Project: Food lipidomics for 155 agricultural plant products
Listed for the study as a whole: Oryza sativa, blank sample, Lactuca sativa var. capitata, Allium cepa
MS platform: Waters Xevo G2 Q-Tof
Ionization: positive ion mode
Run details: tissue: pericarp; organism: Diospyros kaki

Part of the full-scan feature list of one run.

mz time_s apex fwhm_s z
171.149 208 5.1e2 2 -
399.348 208 5.0e2 11 -
587.448 208 3.6e2 15 -
209.080 209 3.9e2 9 -
463.377 209 8.3e2 3 -
724.495 209 6.1e2 1 -
411.381 209 5.5e2 7 -
128.110 209 5.8e2 3 -
393.369 209 4.9e2 4 -
453.438 209 3.7e2 3 -
569.426 209 6.8e2 12 -
585.445 209 3.8e2 4 -
464.373 209 3.8e2 4 -
596.476 209 3.4e2 2 -
765.536 210 7.6e2 5 -
566.373 210 3.4e2 9 -
279.158 210 5.9e2 7 -
741.549 210 5.5e2 7 -
183.145 210 3.9e2 6 -
975.556 211 8.1e2 4 -
188.959 211 7.7e2 14 -
392.289 211 7.2e2 12 -
753.520 211 4.5e2 7 -
149.931 212 8.4e2 31 -
941.414 212 7.2e2 5 -
445.364 212 5.8e2 5 -
741.515 212 4.7e2 6 -
716.516 215 4.8e2 10 -
129.098 216 5.3e2 7 -
589.483 217 8.0e2 3 -
574.502 217 3.8e2 7 -
790.553 218 7.8e2 4 -
571.470 218 5.5e2 4 -
169.132 218 4.7e2 11 -
745.497 219 7.6e2 4 -
740.533 219 6.0e2 7 -
190.958 219 5.5e2 23 -
758.493 219 4.6e2 9 -
729.535 219 1.0e3 7 -
190.962 219 4.4e2 16 -
742.559 219 3.2e2 9 -
730.516 219 3.2e2 14 -
768.538 220 4.2e2 6 -
188.955 221 6.9e2 10 -
958.633 221 5.3e2 8 -
812.606 221 3.2e2 7 -
549.479 222 9.4e2 9 -
569.435 222 9.1e2 11 1
576.519 222 7.2e2 5 -
864.572 222 6.6e2 19 -
857.516 222 6.3e2 6 1
171.150 222 5.3e2 8 -
169.135 222 4.6e2 16 -
147.927 222 4.3e2 9 -
568.424 223 7.3e2 6 -
958.652 223 4.0e2 6 -
919.625 223 3.2e2 3 -
576.498 224 8.9e2 7 1
469.357 224 8.7e2 3 -
190.954 225 8.0e2 6 -
601.523 225 4.2e2 11 -
549.412 226 7.1e2 6 -
861.555 226 5.2e2 11 -
836.580 228 4.3e2 5 -
279.161 228 4.0e2 9 -
128.107 228 3.5e2 25 -
850.571 228 3.4e2 10 -
743.559 229 3.4e2 9 -
688.484 230 8.8e2 11 -
688.494 232 7.5e2 19 -
167.035 232 3.4e2 19 -
711.495 234 8.8e2 10 -
772.551 234 5.1e2 11 -
840.562 234 3.7e2 11 -
863.570 236 9.5e2 16 -
866.572 236 5.4e2 5 -
188.959 237 7.5e2 30 -
553.431 237 4.9e2 9 -
427.363 239 8.2e2 12 -
575.495 240 8.8e2 18 1
1444.017 240 5.8e2 9 -
190.958 243 7.7e2 13 -
745.564 243 7.0e2 19 1
842.634 243 4.9e2 9 -
1499.090 243 4.1e2 17 -
783.410 243 3.3e2 8 -
1515.125 245 7.4e2 11 -
805.548 245 4.4e2 9 -
790.594 247 6.3e2 22 -
808.561 248 4.2e2 17 -
812.621 250 8.3e2 13 -
1474.079 250 6.0e2 15 -
188.952 250 5.4e2 29 -
1516.123 250 4.4e2 11 -
169.138 250 3.2e2 11 -
948.667 251 7.9e2 9 -
207.156 251 3.9e2 15 -
803.545 253 8.2e2 11 -
1474.061 253 8.1e2 15 -
817.607 253 4.1e2 14 -
842.667 256 3.3e2 12 -
816.593 258 6.8e2 9 -
710.481 258 3.4e2 13 -
575.512 259 9.3e2 11 -
755.565 259 8.9e2 15 -
577.509 259 8.5e2 12 -
149.024 259 6.6e2 26 -
775.575 259 5.1e2 22 -
843.631 259 4.2e2 14 -
551.431 259 3.3e2 16 -
568.415 261 8.4e2 9 -
815.609 261 6.6e2 11 -
551.419 263 9.5e2 16 -
167.033 263 3.8e2 6 -
392.286 265 1.0e3 11 -
747.554 265 9.0e2 5 -
170.128 265 7.1e2 27 -
537.162 266 6.0e2 3 -
813.629 266 5.8e2 5 -
607.507 267 1.1e3 8 -
840.647 267 9.8e2 7 -
812.633 267 5.9e2 7 -
567.411 267 3.8e2 7 -
169.131 269 6.4e2 17 -
690.500 269 4.0e2 12 -
128.107 269 3.4e2 26 -
828.590 272 9.2e2 12 -
818.641 272 6.9e2 8 1
951.690 272 3.3e2 5 -
808.596 273 1.0e3 10 -
844.639 273 6.0e2 7 -
688.489 273 5.2e2 9 -
151.121 273 4.4e2 6 -
844.655 274 9.6e2 9 -
615.500 274 7.0e2 3 -
809.585 274 4.1e2 8 -
829.608 275 3.3e2 6 -
427.373 275 3.2e2 10 -
803.644 276 9.2e2 5 -
430.365 276 6.6e2 10 -
190.955 276 5.6e2 10 -
989.714 276 4.2e2 4 -
829.575 276 4.0e2 8 -
825.605 276 4.0e2 6 -
582.519 276 3.7e2 8 -
993.649 277 6.1e2 5 -
688.472 279 4.9e2 4 -
569.443 279 4.8e2 7 -
845.658 279 4.4e2 6 -
571.453 279 3.8e2 5 -
583.512 280 4.0e2 6 -
748.599 280 4.0e2 4 -
690.514 280 3.6e2 8 -
596.596 280 9.6e2 4 -
714.508 280 8.3e2 8 -
149.928 280 7.7e2 10 -
780.561 280 4.0e2 9 -
965.685 281 6.3e2 4 -
688.496 282 6.3e2 9 -
841.642 282 5.2e2 4 -
733.561 283 6.2e2 8 1
864.567 283 5.0e2 5 -
812.598 283 4.4e2 4 -
690.494 283 3.8e2 8 -
844.685 283 3.6e2 5 -
621.540 284 9.3e2 5 -
451.453 284 8.6e2 3 -
570.444 284 6.4e2 5 -
828.641 284 5.5e2 5 -
733.576 284 4.4e2 10 -
870.668 284 3.9e2 5 -
603.537 284 3.2e2 5 -
430.369 284 8.0e2 6 -
171.147 284 6.3e2 2 -
518.455 285 9.7e2 3 -
568.429 285 7.3e2 10 -
715.502 285 3.9e2 6 -
531.452 286 8.1e2 4 -
504.435 286 3.8e2 5 -
709.555 286 3.3e2 4 -
190.958 287 8.3e2 6 -
724.598 287 6.4e2 6 -
665.556 288 8.8e2 3 -
149.022 288 6.3e2 29 -
775.589 288 5.5e2 5 -
664.550 288 5.4e2 6 -
772.591 288 4.4e2 4 -
427.368 288 3.7e2 8 -
718.540 288 3.4e2 7 -
714.513 289 6.7e2 10 -
502.461 289 4.3e2 5 -
623.522 289 3.4e2 5 -
183.147 289 3.4e2 9 -
757.549 290 1.0e3 4 -
139.123 290 5.4e2 5 -
392.286 290 3.6e2 5 -
553.441 290 3.5e2 7 -
725.414 291 3.9e2 6 -
655.468 292 1.1e3 5 1
688.490 292 5.5e2 6 -
